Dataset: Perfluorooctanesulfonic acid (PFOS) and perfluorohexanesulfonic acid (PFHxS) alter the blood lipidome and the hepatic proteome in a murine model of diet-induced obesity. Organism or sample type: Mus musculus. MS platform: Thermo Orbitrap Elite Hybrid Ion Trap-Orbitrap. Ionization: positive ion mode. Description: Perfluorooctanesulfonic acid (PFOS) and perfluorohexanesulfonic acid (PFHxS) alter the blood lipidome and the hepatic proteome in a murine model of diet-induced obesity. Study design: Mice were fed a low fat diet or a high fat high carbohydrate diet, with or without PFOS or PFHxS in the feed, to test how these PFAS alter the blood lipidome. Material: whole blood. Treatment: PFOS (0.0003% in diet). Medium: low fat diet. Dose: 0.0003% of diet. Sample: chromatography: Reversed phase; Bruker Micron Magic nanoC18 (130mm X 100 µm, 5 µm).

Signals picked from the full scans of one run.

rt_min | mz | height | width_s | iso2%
0.28 | 351.178 | 1.7e5 | 17 | -
0.28 | 425.215 | 6.5e4 | 17 | -
0.28 | 350.288 | 5.1e4 | 17 | -
0.28 | 363.178 | 4.8e4 | 17 | -
0.28 | 359.057 | 4.6e4 | 17 | -
0.28 | 353.194 | 4.3e4 | 17 | -
0.28 | 405.189 | 4.0e4 | 17 | -
0.28 | 393.189 | 4.0e4 | 17 | -
0.28 | 395.205 | 3.8e4 | 17 | -
0.35 | 491.051 | 2.1e5 | 16 | -
0.42 | 353.070 | 8.9e5 | 15 | -
0.48 | 850.251 | 6.6e6 | 29 | 49
0.48 | 413.073 | 3.4e6 | 25 | 17
0.48 | 489.071 | 1.4e6 | 21 | -
0.48 | 565.069 | 3.4e5 | 18 | -
0.48 | 457.099 | 2.1e5 | 11 | -
0.53 | 855.206 | 6.9e7 | 29 | 63
0.53 | 398.241 | 2.0e7 | 25 | 2
0.53 | 376.259 | 8.4e6 | 25 | -
0.53 | 877.187 | 4.5e5 | 18 | -
0.59 | 523.272 | 6.2e5 | 49 | -
0.59 | 655.852 | 5.2e5 | 56 | -
0.59 | 397.220 | 4.5e5 | 49 | -
0.59 | 475.364 | 3.7e5 | 21 | -
0.59 | 578.321 | 3.4e5 | 36 | -
0.59 | 677.176 | 2.8e5 | 25 | -
0.65 | 541.121 | 1.9e8 | 27 | 31
0.65 | 411.094 | 1.1e8 | 21 | -
0.65 | 503.108 | 5.9e7 | 27 | 24
0.65 | 415.037 | 1.8e7 | 31 | 16
0.65 | 545.113 | 4.0e6 | 27 | -
0.65 | 869.221 | 2.0e6 | 40 | 53
0.65 | 427.089 | 1.3e6 | 25 | -
0.65 | 932.203 | 6.3e5 | 29 | -
0.65 | 657.367 | 6.3e5 | 107 | -
0.65 | 404.202 | 6.2e5 | 50 | -
0.65 | 360.027 | 6.1e5 | 38 | -
0.65 | 526.095 | 6.0e5 | 25 | -
0.65 | 501.260 | 4.1e5 | 38 | -
0.65 | 689.158 | 3.5e5 | 27 | -
0.65 | 413.214 | 3.1e5 | 17 | -
0.70 | 536.166 | 1.1e8 | 27 | 25
0.70 | 519.139 | 5.2e7 | 27 | 23
0.70 | 351.091 | 2.4e7 | 16 | 9
0.70 | 430.088 | 4.4e6 | 45 | -
0.70 | 691.137 | 4.3e6 | 41 | 34
0.70 | 565.283 | 3.6e6 | 69 | -
0.70 | 609.309 | 3.5e6 | 111 | -
0.70 | 352.090 | 3.4e6 | 16 | -
0.70 | 431.086 | 3.1e6 | 38 | -
0.70 | 521.257 | 3.0e6 | 65 | -
0.70 | 653.335 | 2.5e6 | 111 | -
0.70 | 540.158 | 2.2e6 | 27 | -
0.70 | 525.288 | 1.7e6 | 41 | -
0.70 | 563.090 | 1.6e6 | 22 | -
0.70 | 477.231 | 1.5e6 | 73 | -
0.70 | 437.236 | 1.5e6 | 38 | -
0.70 | 481.262 | 1.5e6 | 45 | -
0.70 | 589.312 | 1.2e6 | 69 | -
0.70 | 617.118 | 1.2e6 | 53 | 36
0.70 | 507.101 | 1.2e6 | 29 | -
0.70 | 437.193 | 1.1e6 | 11 | -
0.70 | 545.285 | 1.1e6 | 38 | -
0.70 | 611.325 | 1.0e6 | 69 | -
0.70 | 567.298 | 9.7e5 | 72 | -
0.70 | 523.132 | 8.7e5 | 29 | -
0.70 | 431.068 | 8.3e5 | 29 | -
0.70 | 433.204 | 7.6e5 | 41 | -
0.70 | 448.228 | 7.0e5 | 38 | -
0.70 | 531.118 | 6.4e5 | 41 | -
0.70 | 933.201 | 6.3e5 | 25 | -
0.70 | 426.215 | 6.2e5 | 52 | -
0.70 | 600.334 | 5.1e5 | 50 | -
0.70 | 622.347 | 4.5e5 | 50 | -
0.70 | 534.295 | 4.2e5 | 32 | -
0.70 | 556.308 | 3.9e5 | 38 | -
0.70 | 639.087 | 3.9e5 | 25 | -
0.70 | 864.265 | 3.8e5 | 42 | -
0.70 | 490.285 | 3.7e5 | 32 | -
0.70 | 527.160 | 3.5e5 | 25 | -
0.70 | 441.297 | 3.3e5 | 33 | -
0.70 | 467.102 | 3.2e5 | 29 | -
0.70 | 621.113 | 3.0e5 | 35 | -
0.76 | 839.175 | 1.6e7 | 46 | 53
0.76 | 487.092 | 7.3e6 | 21 | 20
0.76 | 409.175 | 5.2e6 | 14 | -
0.76 | 697.361 | 1.7e6 | 111 | -
0.76 | 387.193 | 1.6e6 | 18 | -
0.76 | 569.314 | 1.4e6 | 69 | -
0.76 | 655.351 | 8.5e5 | 56 | -
0.76 | 747.609 | 6.9e5 | 107 | -
0.76 | 784.586 | 6.7e5 | 95 | -
0.76 | 1092.277 | 4.9e5 | 82 | -
0.76 | 759.573 | 4.6e5 | 91 | -
0.76 | 713.106 | 4.5e5 | 32 | -
0.76 | 809.587 | 3.2e5 | 76 | -
0.76 | 1094.276 | 3.1e5 | 37 | -
0.83 | 1077.261 | 1.8e7 | 86 | 83
0.83 | 913.193 | 6.0e6 | 85 | 55
0.83 | 760.585 | 5.1e6 | 100 | -
0.83 | 786.600 | 1.3e6 | 107 | -
0.83 | 915.171 | 1.2e6 | 62 | 76
0.83 | 853.227 | 1.1e6 | 50 | -
0.83 | 741.387 | 1.0e6 | 111 | -
0.83 | 633.338 | 9.3e5 | 69 | -
0.83 | 662.653 | 8.1e5 | 90 | -
0.83 | 677.364 | 5.9e5 | 89 | -
0.83 | 1167.295 | 5.6e5 | 94 | -
0.83 | 470.241 | 4.4e5 | 41 | -
0.83 | 469.081 | 4.2e5 | 28 | -
0.83 | 687.182 | 4.2e5 | 46 | -
0.83 | 669.155 | 3.8e5 | 43 | -
0.83 | 1019.257 | 3.7e5 | 61 | -
0.83 | 577.106 | 3.6e5 | 22 | -
0.83 | 701.393 | 3.5e5 | 75 | -
0.83 | 918.189 | 3.5e5 | 47 | -
0.83 | 473.076 | 3.5e5 | 27 | -
0.83 | 944.240 | 3.0e5 | 17 | -
0.83 | 448.098 | 2.8e5 | 17 | -
0.83 | 943.240 | 2.6e5 | 16 | -
0.86 | 1003.243 | 1.6e7 | 91 | 74
0.86 | 783.166 | 8.8e6 | 22 | 41
0.86 | 911.214 | 7.2e6 | 77 | 58
0.86 | 1081.259 | 4.9e6 | 82 | -
0.86 | 964.251 | 4.8e6 | 82 | -
0.86 | 835.220 | 1.8e6 | 89 | -
0.86 | 613.340 | 1.1e6 | 86 | -
0.86 | 637.108 | 1.1e6 | 38 | -
0.86 | 720.590 | 7.5e5 | 96 | -
0.86 | 1042.265 | 7.0e5 | 91 | -
0.86 | 605.137 | 6.6e5 | 41 | -
0.86 | 806.568 | 5.8e5 | 92 | -
0.86 | 455.120 | 5.1e5 | 25 | -
0.86 | 778.211 | 4.6e5 | 14 | -
0.86 | 624.645 | 4.2e5 | 41 | -
0.86 | 1084.258 | 3.9e5 | 39 | -
0.86 | 492.254 | 3.9e5 | 32 | -
0.86 | 644.360 | 3.8e5 | 35 | -
0.86 | 699.378 | 3.7e5 | 50 | -
0.86 | 681.134 | 3.1e5 | 35 | -
0.90 | 736.673 | 6.3e5 | 87 | -
0.90 | 481.154 | 4.0e5 | 16 | -
0.90 | 859.182 | 3.9e5 | 20 | -
0.95 | 411.094 | 2.2e8 | 17 | 18
0.95 | 415.087 | 1.8e6 | 17 | -
0.95 | 389.112 | 1.4e6 | 13 | -
0.95 | 753.613 | 7.2e5 | 95 | -
0.95 | 780.209 | 7.0e5 | 74 | -
0.95 | 396.069 | 5.9e5 | 22 | -
0.95 | 785.413 | 5.7e5 | 111 | -
0.95 | 1263.322 | 5.5e5 | 77 | -
0.95 | 1165.295 | 5.5e5 | 97 | -
0.95 | 365.106 | 3.3e5 | 34 | -
0.95 | 491.052 | 3.1e5 | 14 | -
0.95 | 547.095 | 2.9e5 | 54 | -
0.95 | 733.557 | 2.8e5 | 34 | -
1.01 | 425.109 | 2.2e7 | 52 | 13
1.01 | 1189.304 | 1.4e6 | 82 | -
1.01 | 1065.228 | 5.1e5 | 75 | -
1.01 | 785.588 | 4.3e5 | 68 | -
1.01 | 693.153 | 3.6e5 | 38 | -
1.01 | 1232.296 | 3.1e5 | 65 | -
1.05 | 1303.316 | 1.0e6 | 94 | -
1.05 | 661.154 | 9.5e5 | 79 | -
1.05 | 625.144 | 4.5e5 | 46 | -
1.05 | 764.177 | 3.9e5 | 48 | -
1.05 | 948.219 | 3.8e5 | 81 | -
1.09 | 561.111 | 9.9e6 | 16 | 20
1.09 | 735.673 | 7.5e5 | 87 | -
1.09 | 1166.296 | 6.4e5 | 97 | -
1.09 | 797.182 | 5.0e5 | 32 | -
1.09 | 755.153 | 3.7e5 | 29 | -
1.09 | 1374.336 | 3.0e5 | 21 | -
1.16 | 837.195 | 2.6e7 | 86 | 53
1.16 | 1151.280 | 2.1e7 | 94 | 104
1.16 | 1080.260 | 9.4e6 | 86 | -
1.16 | 1225.299 | 7.2e6 | 94 | -
1.16 | 1186.307 | 3.5e6 | 79 | 67
1.16 | 985.232 | 3.5e6 | 84 | 52
1.16 | 782.567 | 2.1e6 | 103 | -
1.16 | 799.182 | 1.9e6 | 89 | -
1.16 | 662.154 | 1.1e6 | 84 | -
1.16 | 1259.325 | 9.7e5 | 79 | -
1.16 | 1083.258 | 9.3e5 | 88 | -
1.16 | 801.180 | 8.8e5 | 99 | -
1.16 | 1190.303 | 8.0e5 | 79 | -
1.16 | 917.189 | 7.6e5 | 86 | -
1.16 | 1209.266 | 5.9e5 | 85 | -
1.16 | 1043.265 | 3.1e5 | 27 | -
1.21 | 1111.288 | 7.5e6 | 86 | -
1.21 | 817.212 | 7.3e6 | 108 | -
1.21 | 1038.270 | 5.0e6 | 79 | 57
1.21 | 965.249 | 4.0e6 | 82 | 28
1.21 | 734.569 | 3.2e6 | 96 | -
1.21 | 892.230 | 2.2e6 | 82 | -
1.21 | 1299.317 | 1.9e6 | 91 | -
1.21 | 1061.229 | 1.9e6 | 91 | 78
1.21 | 1136.249 | 1.2e6 | 94 | -
1.21 | 1262.324 | 9.1e5 | 75 | -
1.21 | 1211.269 | 6.7e5 | 88 | -
1.21 | 874.200 | 5.2e5 | 64 | -
1.21 | 692.174 | 4.6e5 | 59 | -
1.21 | 693.170 | 4.4e5 | 44 | -
1.21 | 1021.236 | 3.7e5 | 50 | -
1.21 | 949.217 | 3.7e5 | 15 | -
1.25 | 711.127 | 8.7e5 | 52 | 40
1.25 | 931.203 | 7.5e5 | 46 | -
1.25 | 763.177 | 5.9e5 | 61 | -
1.25 | 762.591 | 5.6e5 | 107 | -
1.25 | 1017.258 | 4.6e5 | 85 | -
1.25 | 679.155 | 4.5e5 | 86 | -
1.25 | 774.600 | 3.5e5 | 33 | -
1.30 | 651.144 | 1.2e6 | 103 | 41
1.30 | 758.569 | 9.7e5 | 100 | -
1.30 | 651.125 | 3.4e5 | 27 | -
1.30 | 772.621 | 2.7e5 | 16 | -
1.35 | 471.061 | 5.6e5 | 75 | -
1.35 | 469.081 | 2.8e5 | 18 | -
1.40 | 485.113 | 4.6e8 | 15 | 30
1.40 | 445.120 | 2.3e7 | 12 | 17
1.40 | 429.089 | 1.9e7 | 15 | -
1.40 | 489.106 | 7.8e6 | 12 | -
1.40 | 463.131 | 7.1e6 | 12 | 19
1.40 | 889.232 | 6.7e6 | 73 | 63
1.40 | 963.251 | 5.4e6 | 82 | -
1.40 | 1037.269 | 5.0e6 | 82 | -
1.40 | 1185.306 | 3.2e6 | 82 | -
1.40 | 501.107 | 2.6e6 | 44 | -
1.40 | 819.209 | 1.6e6 | 97 | -
1.40 | 746.605 | 1.6e6 | 100 | -
1.40 | 480.158 | 1.5e6 | 12 | -
1.40 | 489.055 | 1.5e6 | 107 | -
1.40 | 735.572 | 1.5e6 | 96 | -
1.40 | 521.118 | 1.3e6 | 100 | 29
1.40 | 1261.324 | 1.2e6 | 82 | -
1.40 | 470.087 | 1.1e6 | 13 | -
1.40 | 1135.247 | 1.1e6 | 97 | -
1.40 | 1064.229 | 9.6e5 | 100 | -
1.40 | 447.099 | 9.1e5 | 65 | -
1.40 | 691.174 | 8.1e5 | 75 | -
1.40 | 400.985 | 6.9e5 | 107 | -
1.40 | 475.004 | 6.2e5 | 100 | -
1.40 | 668.176 | 5.8e5 | 104 | -
1.40 | 732.554 | 5.3e5 | 100 | -
1.40 | 418.995 | 4.9e5 | 65 | -
1.40 | 361.025 | 4.3e5 | 111 | -
1.40 | 653.124 | 4.0e5 | 110 | -
1.40 | 608.847 | 3.8e5 | 61 | -
1.40 | 549.022 | 3.7e5 | 36 | -
1.40 | 1264.322 | 3.5e5 | 36 | -
1.40 | 564.074 | 2.9e5 | 37 | -
1.46 | 499.128 | 2.0e7 | 64 | 17
1.46 | 635.130 | 1.2e7 | 16 | 26
1.46 | 816.214 | 1.0e7 | 97 | -
1.46 | 1113.287 | 7.4e6 | 82 | 35
1.46 | 987.211 | 7.1e6 | 84 | 74
1.46 | 840.194 | 6.0e6 | 82 | -
1.46 | 577.126 | 3.9e6 | 107 | 25
1.46 | 834.220 | 2.7e6 | 86 | -
1.46 | 524.371 | 2.2e6 | 61 | -
1.46 | 595.137 | 1.3e6 | 72 | -
1.46 | 800.183 | 1.2e6 | 95 | -
1.46 | 893.228 | 1.2e6 | 73 | -
1.46 | 910.256 | 1.1e6 | 60 | -
1.46 | 779.208 | 9.0e5 | 74 | -
1.46 | 758.222 | 7.7e5 | 61 | -
1.46 | 873.200 | 7.5e5 | 69 | -
1.46 | 808.584 | 6.0e5 | 104 | -
1.46 | 757.555 | 5.9e5 | 100 | -
1.46 | 603.157 | 5.4e5 | 48 | -
1.46 | 744.192 | 4.7e5 | 52 | -
1.46 | 947.218 | 4.6e5 | 86 | -
1.46 | 1093.276 | 4.4e5 | 77 | -
1.46 | 727.142 | 3.5e5 | 15 | -
1.46 | 637.093 | 2.9e5 | 37 | -
1.51 | 929.224 | 1.3e7 | 90 | 64
1.51 | 1301.317 | 2.3e6 | 91 | -
1.51 | 933.221 | 1.9e6 | 90 | -
1.51 | 785.146 | 6.8e5 | 60 | -
1.51 | 699.664 | 6.1e5 | 87 | -
1.51 | 1212.270 | 4.8e5 | 88 | -
1.56 | 1091.277 | 4.6e5 | 85 | -
1.62 | 1138.250 | 7.9e5 | 94 | -
1.62 | 968.247 | 5.6e5 | 82 | -
1.62 | 630.860 | 4.8e5 | 42 | -
1.66 | 815.214 | 1.4e7 | 97 | -
1.66 | 635.147 | 1.0e7 | 73 | -
1.66 | 906.258 | 7.3e6 | 83 | 58
1.66 | 741.195 | 1.9e6 | 90 | 44
1.66 | 1302.317 | 1.6e6 | 88 | -
1.66 | 724.421 | 1.0e6 | 15 | -
1.66 | 699.931 | 9.2e5 | 12 | -
1.66 | 768.447 | 7.2e5 | 17 | -
1.66 | 743.957 | 7.1e5 | 20 | -
1.66 | 677.918 | 6.9e5 | 26 | -
1.66 | 636.369 | 6.8e5 | 20 | -
1.66 | 725.163 | 6.4e5 | 93 | -
1.66 | 1061.252 | 5.2e5 | 76 | -
1.71 | 781.187 | 2.0e7 | 53 | 44
1.71 | 932.222 | 4.8e6 | 90 | -
1.71 | 1005.221 | 2.7e6 | 24 | 74
1.71 | 1157.277 | 1.6e6 | 94 | -
1.71 | 702.409 | 1.1e6 | 18 | -
1.71 | 927.245 | 1.0e6 | 90 | -
1.71 | 661.654 | 1.0e6 | 84 | -
1.71 | 680.395 | 1.0e6 | 18 | -
1.71 | 1059.251 | 9.7e5 | 83 | -
1.71 | 746.434 | 9.4e5 | 12 | -
1.71 | 667.176 | 9.3e5 | 96 | -
1.71 | 810.600 | 9.0e5 | 103 | -
1.71 | 842.191 | 8.5e5 | 77 | -
1.71 | 658.382 | 7.3e5 | 18 | -
1.71 | 820.209 | 6.9e5 | 97 | -
1.71 | 721.944 | 6.4e5 | 26 | -
1.71 | 655.904 | 6.3e5 | 17 | -
1.71 | 395.062 | 5.7e5 | 32 | -
1.71 | 614.356 | 5.4e5 | 20 | -
1.71 | 795.203 | 5.1e5 | 70 | -
1.71 | 1001.263 | 4.8e5 | 12 | -
1.71 | 753.174 | 4.5e5 | 50 | -
1.71 | 790.460 | 4.4e5 | 14 | -
1.71 | 911.255 | 4.1e5 | 54 | -
1.71 | 736.576 | 3.8e5 | 77 | -
1.71 | 1018.259 | 3.7e5 | 89 | -
1.71 | 945.238 | 3.1e5 | 30 | -
1.77 | 615.139 | 8.8e5 | 41 | -
1.77 | 736.173 | 8.5e5 | 94 | -
1.77 | 721.184 | 8.3e5 | 59 | -
1.77 | 698.163 | 6.8e5 | 90 | -
1.77 | 788.617 | 5.8e5 | 100 | -
1.77 | 765.970 | 5.3e5 | 23 | -
1.81 | 832.240 | 4.5e7 | 63 | 60
1.81 | 855.206 | 3.1e7 | 38 | 55
1.81 | 765.156 | 2.7e7 | 36 | 47
1.81 | 707.169 | 1.8e7 | 80 | 34
1.81 | 776.232 | 5.4e6 | 52 | 45
1.81 | 924.269 | 5.3e6 | 54 | -
1.81 | 982.256 | 4.9e6 | 51 | 72
1.81 | 926.267 | 3.5e6 | 54 | 24
1.81 | 909.257 | 2.3e6 | 80 | -
1.81 | 783.571 | 1.1e6 | 107 | -
1.81 | 1130.292 | 8.4e5 | 51 | 78
1.81 | 648.166 | 7.7e5 | 75 | -
1.81 | 735.173 | 6.2e5 | 87 | -
1.81 | 1057.298 | 5.7e5 | 38 | -
1.81 | 780.551 | 4.7e5 | 95 | -
1.81 | 804.551 | 4.0e5 | 89 | -
1.81 | 633.891 | 3.9e5 | 23 | -
1.85 | 850.250 | 1.3e7 | 39 | 53
1.85 | 1146.325 | 1.1e7 | 51 | 98
1.85 | 1072.306 | 6.8e6 | 72 | 85
1.85 | 980.277 | 4.5e6 | 63 | 64
1.85 | 1220.343 | 3.9e6 | 70 | 105
1.85 | 575.126 | 3.5e6 | 44 | -
1.85 | 857.185 | 2.5e6 | 35 | 46
1.85 | 908.237 | 1.9e6 | 86 | 72
1.85 | 1054.295 | 1.5e6 | 48 | -
1.85 | 545.079 | 1.3e6 | 58 | -
1.85 | 756.551 | 1.3e6 | 96 | -
1.85 | 1294.362 | 1.1e6 | 61 | -
1.85 | 1060.250 | 9.6e5 | 79 | -
1.85 | 874.261 | 9.1e5 | 77 | 51
1.85 | 922.290 | 7.3e5 | 45 | -
1.85 | 852.229 | 5.2e5 | 30 | -
1.85 | 811.604 | 5.1e5 | 97 | -
1.85 | 716.229 | 5.0e5 | 45 | -
1.85 | 796.203 | 4.9e5 | 27 | -
1.85 | 1160.340 | 4.8e5 | 61 | 85
1.85 | 797.200 | 4.5e5 | 51 | -
1.85 | 549.023 | 3.8e5 | 17 | -
1.85 | 733.195 | 3.4e5 | 28 | -
1.85 | 1086.321 | 2.9e5 | 17 | -
1.90 | 702.213 | 4.6e6 | 45 | 38
1.90 | 610.184 | 3.6e6 | 38 | 29
1.90 | 546.353 | 1.6e6 | 57 | -
1.90 | 1056.272 | 1.1e6 | 60 | 88
1.90 | 505.087 | 6.4e5 | 57 | -
1.90 | 543.100 | 6.2e5 | 51 | -
1.90 | 686.182 | 6.1e5 | 38 | -
1.90 | 545.116 | 6.0e5 | 36 | -
1.90 | 723.182 | 4.4e5 | 48 | -
1.96 | 559.132 | 5.7e8 | 17 | 37
1.96 | 554.177 | 5.8e7 | 14 | 22
1.96 | 355.070 | 4.2e7 | 20 | 12
1.96 | 760.201 | 2.1e7 | 36 | 42
1.96 | 519.139 | 1.4e7 | 18 | 22
1.96 | 563.124 | 1.2e7 | 17 | -
1.96 | 373.098 | 1.1e7 | 14 | -
1.96 | 537.150 | 9.4e6 | 14 | 24
1.96 | 998.287 | 5.9e6 | 52 | 77
1.96 | 925.269 | 4.4e6 | 57 | -
1.96 | 359.028 | 2.4e6 | 115 | -
1.96 | 374.097 | 1.5e6 | 14 | -
1.96 | 581.113 | 1.4e6 | 17 | -
1.96 | 637.145 | 1.3e6 | 45 | -
1.96 | 596.198 | 1.1e6 | 11 | -
1.96 | 358.066 | 1.0e6 | 18 | -
1.96 | 494.173 | 1.0e6 | 39 | -
1.96 | 544.106 | 9.8e5 | 17 | -
1.96 | 579.106 | 7.8e5 | 39 | -
